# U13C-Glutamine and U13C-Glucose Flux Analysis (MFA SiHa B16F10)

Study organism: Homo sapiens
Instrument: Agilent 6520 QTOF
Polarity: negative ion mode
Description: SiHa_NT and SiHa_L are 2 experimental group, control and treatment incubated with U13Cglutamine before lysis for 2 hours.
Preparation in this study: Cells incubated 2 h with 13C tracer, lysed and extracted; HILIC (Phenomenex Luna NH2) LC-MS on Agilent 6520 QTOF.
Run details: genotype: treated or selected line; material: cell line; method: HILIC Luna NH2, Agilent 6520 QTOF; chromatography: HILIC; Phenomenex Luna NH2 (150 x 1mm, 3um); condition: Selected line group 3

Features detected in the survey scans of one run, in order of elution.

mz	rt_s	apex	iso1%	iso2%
249.033	19	1.9e3	-	-
138.939	23	1.1e3	-	-
253.021	24	1.3e3	-	-
177.038	28	1.6e3	-	-
210.926	29	2.4e3	-	-
156.948	29	2.2e3	-	-
334.142	29	9.7e2	-	-
272.101	30	1.1e3	-	-
176.929	36	1.5e3	-	-
326.029	37	1.8e3	-	-
465.164	37	1.8e3	-	-
274.054	37	1.1e3	-	-
291.101	37	1.0e3	-	-
263.006	38	1.5e3	-	-
138.941	38	1.1e3	-	-
192.070	38	1.0e3	-	-
212.078	40	1.3e3	-	-
234.922	43	1.4e3	-	-
345.090	43	9.8e2	-	-
254.958	49	1.1e3	-	-
156.948	54	1.8e3	-	-
465.157	54	1.6e3	-	-
292.892	56	1.9e3	-	-
254.905	57	1.4e3	-	-
258.921	58	1.5e3	-	-
233.924	58	1.0e3	-	-
192.068	59	1.0e3	-	-
345.089	61	1.0e3	-	-
325.027	62	2.0e3	-	-
253.019	64	1.4e3	-	-
327.025	64	1.1e3	-	-
209.068	66	1.1e3	-	-
409.237	66	1.0e3	-	-
327.030	68	1.1e3	-	-
326.033	69	1.6e3	-	-
227.201	74	1.3e3	-	-
292.890	76	1.8e3	-	-
288.908	80	1.5e3	-	-
209.068	80	1.1e3	-	-
345.094	80	1.0e3	-	-
186.971	81	1.3e3	-	-
171.139	81	1.1e3	-	-
235.181	83	1.5e3	-	-
143.107	84	1.3e3	-	-
345.092	87	9.9e2	-	-
212.077	88	1.0e3	-	-
261.058	88	1.0e3	-	-
326.030	89	1.9e3	-	-
233.923	89	1.3e3	-	-
254.957	89	1.0e3	-	-
272.103	90	1.1e3	-	-
332.270	94	1.2e3	-	-
291.100	94	1.0e3	-	-
254.906	95	1.3e3	-	-
210.924	96	1.8e3	-	-
211.076	99	2.3e3	-	-
266.150	99	1.0e3	-	-
211.079	100	2.1e3	-	-
263.006	101	1.3e3	-	-
407.157	101	1.0e3	-	-
270.882	103	1.1e3	-	-
325.030	104	2.2e3	-	-
465.164	104	2.0e3	-	-
254.955	104	1.1e3	-	-
389.308	105	1.8e3	29	-
258.920	105	1.4e3	-	-
600.233	106	9.7e2	-	-
393.288	107	1.1e3	-	-
208.071	109	2.3e3	-	-
286.101	109	1.1e3	-	-
134.974	112	1.5e3	-	-
235.180	113	1.1e3	-	-
248.047	114	9.7e2	-	-
325.026	115	2.2e3	-	-
188.939	115	1.7e3	-	-
318.149	115	1.7e3	-	-
177.041	116	2.3e3	-	-
334.143	116	1.5e3	-	-
329.094	116	1.3e3	-	-
317.093	116	9.8e2	-	-
233.045	117	2.6e3	-	-
326.031	117	2.6e3	-	-
156.949	117	2.3e3	-	-
331.105	117	1.6e3	-	-
202.053	117	1.6e3	-	-
447.263	117	1.4e3	-	-
138.941	117	1.3e3	-	-
388.139	117	1.3e3	-	-
261.126	117	1.2e3	-	-
339.034	117	1.0e3	-	-
345.090	118	2.5e3	-	-
274.053	118	2.3e3	-	-
192.069	118	1.7e3	-	-
122.967	118	1.6e3	-	-
327.021	118	1.4e3	-	-
475.295	118	1.2e3	-	-
277.121	118	1.2e3	-	-
404.231	118	1.1e3	-	-
176.982	119	3.1e3	-	-
253.021	119	3.1e3	-	-
249.033	119	2.7e3	-	-
275.106	119	2.5e3	-	-
389.121	119	1.7e3	-	-
288.067	119	1.3e3	-	-
461.282	119	1.2e3	-	-
489.291	119	1.2e3	-	-
250.075	119	1.1e3	-	-
261.131	119	1.1e3	-	-
220.064	119	1.1e3	-	-
312.987	119	9.9e2	-	-
194.941	120	2.8e3	-	-
325.023	120	2.6e3	-	-
292.892	120	2.3e3	-	-
552.323	120	1.1e3	-	-
175.162	120	1.0e3	-	-
416.268	121	1.5e3	-	-
304.062	122	1.5e3	-	-
211.076	122	1.2e3	-	-
347.091	122	1.1e3	-	-
254.905	123	1.2e3	-	-
607.376	123	1.1e3	-	-
235.108	123	1.0e3	-	-
432.257	124	1.5e3	-	-
61.989	124	9.9e2	-	-
173.957	125	3.5e3	-	-
353.138	125	1.0e3	-	-
304.167	125	1.0e3	-	-
465.167	126	1.1e3	-	-
459.282	127	1.1e3	-	-
474.231	128	2.3e3	-	-
234.923	128	1.3e3	-	-
254.959	129	2.0e3	-	-
177.039	129	1.8e3	-	-
463.285	129	1.0e3	-	-
433.289	130	1.9e3	-	-
695.312	131	1.6e3	46	51
261.125	132	1.2e3	-	-
451.327	133	2.0e3	-	-
604.339	133	1.4e3	54	-
457.258	133	1.1e3	-	-
526.313	133	9.9e2	-	-
425.301	134	2.4e3	-	-
417.071	134	1.5e3	-	-
168.962	134	1.4e3	-	-
431.214	134	1.3e3	-	-
558.329	134	1.3e3	-	-
242.177	134	1.2e3	-	-
265.136	134	1.1e3	-	-
94.981	134	9.8e2	-	-
256.238	134	9.8e2	-	-
186.973	135	3.6e3	-	-
437.268	135	1.7e3	-	-
431.221	135	1.6e3	-	-
478.367	135	1.5e3	-	-
695.318	135	1.3e3	-	-
442.140	135	1.2e3	-	-
427.297	135	1.1e3	-	-
318.902	135	1.1e3	-	-
616.324	135	1.0e3	-	-
332.065	136	1.8e3	-	-
459.291	136	1.2e3	-	-
418.321	137	3.7e3	-	-
476.358	137	1.8e3	-	-
494.311	137	1.2e3	-	-
453.342	137	1.2e3	-	-
406.312	137	1.0e3	-	-
452.355	138	2.3e3	-	-
451.334	138	1.9e3	-	-
282.251	138	1.2e3	-	-
453.334	138	1.2e3	-	-
420.331	138	1.1e3	-	-
618.349	138	1.1e3	-	-
489.298	138	1.0e3	-	-
479.372	139	1.4e3	-	-
249.148	139	1.4e3	-	-
416.309	140	1.7e3	-	-
242.175	140	1.6e3	-	-
413.199	140	1.2e3	-	-
373.289	140	1.1e3	-	-
392.307	141	3.6e3	-	-
390.322	141	3.3e3	-	-
428.873	141	2.1e3	-	-
375.308	141	1.5e3	-	-
426.875	141	1.5e3	-	-
341.306	142	3.0e3	28	-
217.033	142	2.3e3	-	-
421.145	142	1.7e3	-	-
258.072	142	1.0e3	-	-
152.932	143	1.9e3	-	-
446.361	143	1.0e3	-	-
461.357	144	3.0e3	-	-
150.934	145	2.2e3	-	-
793.310	145	1.6e3	54	42
447.194	145	1.5e3	-	-
419.336	145	1.5e3	-	-
490.880	146	1.4e3	-	-
635.207	146	1.3e3	-	-
430.869	147	1.8e3	-	-
445.365	147	1.8e3	-	-
259.112	147	1.5e3	-	-
332.274	147	1.3e3	-	-
363.326	147	1.1e3	-	-
329.288	148	2.3e3	-	-
336.326	148	2.3e3	-	-
199.091	148	2.3e3	-	-
476.365	148	1.5e3	-	-
677.548	149	3.2e3	61	-
600.235	149	2.8e3	43	-
123.011	149	1.8e3	-	-
445.360	149	1.6e3	-	-
404.335	149	1.4e3	-	-
233.047	149	1.3e3	-	-
345.285	150	2.0e3	-	-
715.592	150	1.8e3	71	43
533.391	151	2.6e3	-	-
653.531	151	1.6e3	58	-
656.554	151	1.5e3	-	-
388.814	151	1.5e3	-	-
419.350	151	1.3e3	-	-
703.577	151	1.2e3	-	-
680.549	151	1.2e3	-	-
682.574	151	1.1e3	-	-
403.336	152	3.6e3	-	-
297.051	152	2.6e3	-	-
91.022	152	2.6e3	-	-
473.381	152	2.2e3	46	-
225.026	152	1.8e3	-	-
601.234	152	1.4e3	-	-
354.853	152	1.2e3	-	-
352.857	152	1.1e3	-	-
794.304	152	1.1e3	-	-
386.818	152	1.0e3	-	-
224.029	153	2.6e3	-	-
997.014	153	2.6e3	-	-
611.359	153	2.3e3	52	-
453.339	153	1.7e3	37	-
684.592	153	1.3e3	-	-
727.993	153	1.0e3	-	-
149.008	154	3.6e3	-	-
193.065	154	3.2e3	-	-
211.126	154	2.9e3	-	-
479.176	154	2.9e3	40	-
463.357	154	2.5e3	37	-
617.481	154	2.4e3	55	-
679.546	154	2.2e3	-	-
982.998	154	2.0e3	-	-
806.988	154	1.9e3	-	-
967.999	154	1.6e3	-	-
1041.041	154	1.4e3	-	-
393.291	154	1.4e3	-	-
121.039	154	1.4e3	-	-
425.299	154	1.1e3	-	-
212.079	155	2.8e3	-	-
167.063	155	2.6e3	-	-
595.369	155	1.8e3	-	-
236.176	155	1.2e3	-	-
939.999	155	1.1e3	-	-
553.195	155	1.1e3	-	-
289.059	156	3.3e3	28	-
359.118	156	2.7e3	36	-
253.090	156	2.0e3	-	-
532.299	156	1.9e3	-	-
234.154	157	1.5e3	-	-
390.809	157	1.1e3	-	-
578.344	158	3.1e3	39	-
361.123	158	1.8e3	-	-
407.215	158	1.7e3	-	-
664.381	158	1.7e3	-	-
958.971	158	1.2e3	-	-
564.354	158	1.1e3	-	-
417.073	159	3.6e3	29	-
628.360	159	3.3e3	49	48
626.347	159	2.6e3	-	-
494.325	159	2.5e3	-	-
431.216	159	2.4e3	-	-
636.349	159	2.0e3	-	-
457.236	159	1.8e3	-	-
629.356	159	1.8e3	-	-
662.364	159	1.2e3	-	-
628.357	160	3.6e3	45	44
616.331	160	2.0e3	47	-
528.299	160	2.0e3	-	-
591.316	160	1.8e3	-	-
522.356	160	1.7e3	-	-
180.019	160	1.3e3	-	-
485.263	160	1.0e3	-	-
604.352	161	3.6e3	40	44
530.302	161	3.6e3	-	-
608.392	161	3.1e3	41	-
636.357	161	2.0e3	-	-
264.160	161	1.7e3	-	-
560.335	161	1.5e3	-	-
479.297	161	1.3e3	-	-
541.336	162	3.7e3	52	-
538.347	162	2.3e3	-	-
361.119	162	2.1e3	-	-
594.377	162	1.9e3	-	-
332.267	162	1.3e3	-	-
592.344	162	1.1e3	-	-
481.311	163	3.6e3	-	-
596.388	163	3.2e3	-	-
332.059	163	3.0e3	-	-
598.380	163	2.4e3	-	-
527.319	163	1.4e3	-	-
334.058	163	1.3e3	-	-
461.269	163	1.2e3	-	-
736.136	163	1.2e3	62	-
227.088	163	1.2e3	-	-
564.359	163	1.1e3	-	-
994.935	163	1.1e3	-	-
509.343	164	2.7e3	-	-
567.354	164	2.6e3	-	-
619.346	164	2.0e3	45	-
507.327	164	1.8e3	-	-
301.098	164	1.6e3	-	-
464.292	164	1.4e3	-	-
600.349	164	1.2e3	-	-
668.291	164	1.0e3	-	-
610.401	165	3.2e3	-	-
595.375	165	2.4e3	-	-
463.284	165	2.2e3	-	-
571.354	165	1.4e3	-	-
227.085	165	1.2e3	-	-
489.151	165	1.1e3	-	-
459.251	166	2.2e3	33	-
484.131	166	2.1e3	-	-
220.054	166	1.3e3	-	-
381.169	166	9.9e2	-	-
247.043	167	1.4e3	-	-
612.389	167	1.2e3	-	-
490.152	168	2.3e3	34	27
390.161	169	1.6e3	-	-
667.061	169	1.4e3	-	-
120.039	170	1.6e3	-	-
285.044	170	1.4e3	-	-
165.071	170	1.0e3	-	-
326.032	171	1.2e3	-	-
407.153	171	1.1e3	-	-
666.060	173	2.5e3	-	-
368.114	173	1.8e3	-	-
112.051	174	1.7e3	-	-
347.080	174	1.5e3	-	-
361.007	174	1.1e3	-	-
177.041	174	1.0e3	-	-
227.085	175	1.2e3	-	-
369.120	177	3.2e3	-	-
253.090	177	1.6e3	-	-
377.154	177	1.2e3	-	-
217.033	179	3.7e3	-	-
473.279	179	3.5e3	34	-
349.240	179	1.5e3	-	-
335.225	180	2.9e3	22	-
734.531	180	2.9e3	-	-
351.221	180	2.0e3	-	-
736.521	180	1.2e3	-	-
409.242	180	1.2e3	-	-
255.087	180	9.7e2	-	-
347.077	181	1.7e3	-	-
259.111	181	1.7e3	-	-
485.274	181	1.4e3	-	-
376.143	181	1.2e3	-	-
439.272	182	1.0e3	-	-
222.048	182	1.0e3	-	-
275.104	182	1.0e3	-	-
735.525	183	2.2e3	-	-
429.079	183	1.6e3	-	-
395.248	183	1.6e3	-	-
339.111	183	1.0e3	-	-
817.503	184	2.9e3	50	-
465.168	184	1.7e3	-	-
469.290	184	1.5e3	-	-
843.516	184	1.4e3	-	-
689.472	184	1.4e3	54	-
367.027	184	1.4e3	-	-
399.115	184	1.3e3	-	-
614.452	184	1.2e3	-	-
425.256	185	2.0e3	-	-
377.147	185	1.9e3	-	-
152.002	185	1.5e3	-	-
288.054	185	1.3e3	-	-
529.304	185	1.2e3	-	-
455.271	185	1.2e3	-	-
263.098	185	1.1e3	-	-
368.976	185	9.9e2	-	-
323.190	186	3.7e3	-	-
441.253	186	2.4e3	-	-
250.145	186	1.9e3	-	-
348.132	186	1.5e3	-	-
670.524	186	1.3e3	-	-
810.530	186	1.1e3	-	-
367.213	187	2.7e3	-	-
366.110	187	2.0e3	-	-
411.241	187	1.7e3	-	-
371.140	187	1.4e3	-	-
404.145	187	1.3e3	-	-
150.933	187	1.3e3	-	-
765.481	187	9.8e2	-	-
718.474	188	3.3e3	-	-
485.279	188	1.7e3	45	-
504.303	188	1.3e3	-	-
